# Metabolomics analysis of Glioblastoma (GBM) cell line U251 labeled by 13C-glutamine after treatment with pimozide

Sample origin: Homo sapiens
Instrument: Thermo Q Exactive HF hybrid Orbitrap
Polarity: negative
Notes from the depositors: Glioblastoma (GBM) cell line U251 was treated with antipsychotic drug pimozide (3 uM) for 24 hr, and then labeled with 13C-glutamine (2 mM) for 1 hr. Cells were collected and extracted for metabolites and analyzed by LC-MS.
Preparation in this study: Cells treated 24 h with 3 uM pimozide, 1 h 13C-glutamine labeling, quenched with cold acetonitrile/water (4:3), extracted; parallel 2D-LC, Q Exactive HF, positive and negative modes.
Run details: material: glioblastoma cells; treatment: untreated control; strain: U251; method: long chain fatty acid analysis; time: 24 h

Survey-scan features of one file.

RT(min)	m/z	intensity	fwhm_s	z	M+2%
12.82	373.260	1.4e6	3	1	10
12.82	681.326	6.1e5	7	-	-
12.82	307.195	3.4e5	12	-	-
12.83	299.260	7.7e5	3	1	-
12.84	255.176	4.9e5	3	-	-
12.86	251.202	9.3e6	3	1	6
12.87	421.318	6.2e5	3	-	-
12.87	435.333	5.2e5	3	1	-
12.88	692.454	5.5e5	3	1	-
12.89	271.228	9.4e6	4	1	2
12.91	649.337	5.3e5	7	-	-
12.95	297.244	8.3e5	9	1	3
12.99	692.454	5.1e5	3	1	-
13.02	411.243	4.1e5	5	-	-
13.02	321.244	1.2e6	3	1	-
13.03	227.202	1.0e6	3	1	-
13.05	384.313	6.4e5	3	1	7
13.05	370.297	1.1e6	3	1	8
13.11	574.316	4.8e5	6	1	-
13.13	510.320	7.8e5	10	-	-
13.14	365.234	4.4e5	6	1	-
13.15	295.189	8.2e5	3	1	-
13.15	545.275	4.4e5	4	1	17
13.15	309.205	1.2e6	3	1	4
13.15	297.244	8.0e5	3	1	-
13.16	227.202	2.7e7	3	1	3
13.16	447.275	5.0e5	3	1	-
13.16	273.207	3.8e5	3	1	-
13.16	455.411	5.3e5	3	1	9
13.16	461.291	4.4e5	3	-	-
13.16	708.448	6.8e5	15	1	-
13.16	353.216	4.7e5	5	-	-
13.16	535.304	5.8e5	4	1	9
13.18	307.195	2.9e6	5	1	-
13.18	694.433	1.1e6	15	1	-
13.20	251.202	2.8e7	3	1	2
13.20	319.189	7.2e5	3	-	-
13.20	333.205	4.8e5	4	1	-
13.21	503.410	3.6e5	2	-	-
13.23	321.244	6.6e5	3	1	6
13.24	423.276	1.1e6	3	1	5
13.24	437.292	8.8e5	3	1	6
13.25	299.260	2.1e6	3	1	3
13.26	556.305	3.4e5	4	-	-
13.27	337.206	1.7e6	5	-	-
13.27	718.469	7.3e5	4	1	-
13.27	338.270	4.5e5	3	1	9
13.28	255.176	1.5e7	3	1	-
13.29	421.227	9.4e5	5	1	6
13.30	649.338	2.7e6	4	1	9
13.34	241.218	5.1e5	5	1	-
13.34	301.218	1.2e6	3	1	3
13.36	553.274	3.5e5	3	1	15
13.36	507.269	3.9e5	3	1	13
13.37	187.098	1.2e6	3	1	-
13.40	297.244	8.4e5	4	1	-
13.40	347.260	4.1e5	3	1	6
13.41	255.176	6.9e6	3	1	2
13.45	399.276	6.0e5	3	1	-
13.45	413.292	5.6e5	3	1	7
13.45	625.338	3.9e5	5	-	-
13.47	720.448	1.3e6	15	1	-
13.47	277.218	1.1e6	4	1	-
13.47	339.291	7.6e5	4	1	-
13.47	734.464	7.1e5	15	-	-
13.51	297.244	1.6e6	4	1	2
13.52	339.201	9.5e6	7	1	4
13.52	389.291	2.5e6	3	1	14
13.52	406.950	4.0e5	15	1	76
13.52	407.188	3.9e5	8	1	7
13.52	375.276	3.0e6	3	1	14
13.58	449.293	3.9e5	3	1	6
13.63	187.098	5.6e5	3	1	-
13.63	277.218	1.6e6	3	1	7
13.64	433.334	1.9e6	4	1	-
13.66	323.259	4.7e5	3	1	9
13.67	265.217	7.7e5	3	1	-
13.68	643.553	1.8e6	2	1	15
13.68	321.205	4.0e5	3	1	-
13.68	435.333	2.5e7	3	1	5
13.68	449.349	2.0e7	3	1	5
13.68	253.217	1.0e7	3	1	5
13.68	432.334	3.2e6	3	-	-
13.68	425.304	2.1e6	3	1	33
13.68	389.327	4.0e5	3	1	-
13.68	335.221	3.7e5	3	1	-
13.73	405.323	4.4e5	3	1	-
13.73	389.291	8.9e6	3	1	13
13.73	375.276	8.1e6	3	1	13
13.73	372.276	5.5e5	3	1	13
13.73	551.380	5.3e5	3	1	8
13.73	565.397	4.1e5	3	1	-
13.74	365.247	8.5e5	3	1	33
13.78	241.218	2.0e6	4	1	2
13.80	433.318	2.4e6	3	1	-
13.80	447.333	1.6e6	3	1	-
13.81	425.291	4.2e5	3	1	-
13.84	381.232	9.6e5	6	1	5
13.86	255.222	3.6e5	3	1	-
13.87	253.218	8.1e6	3	1	-
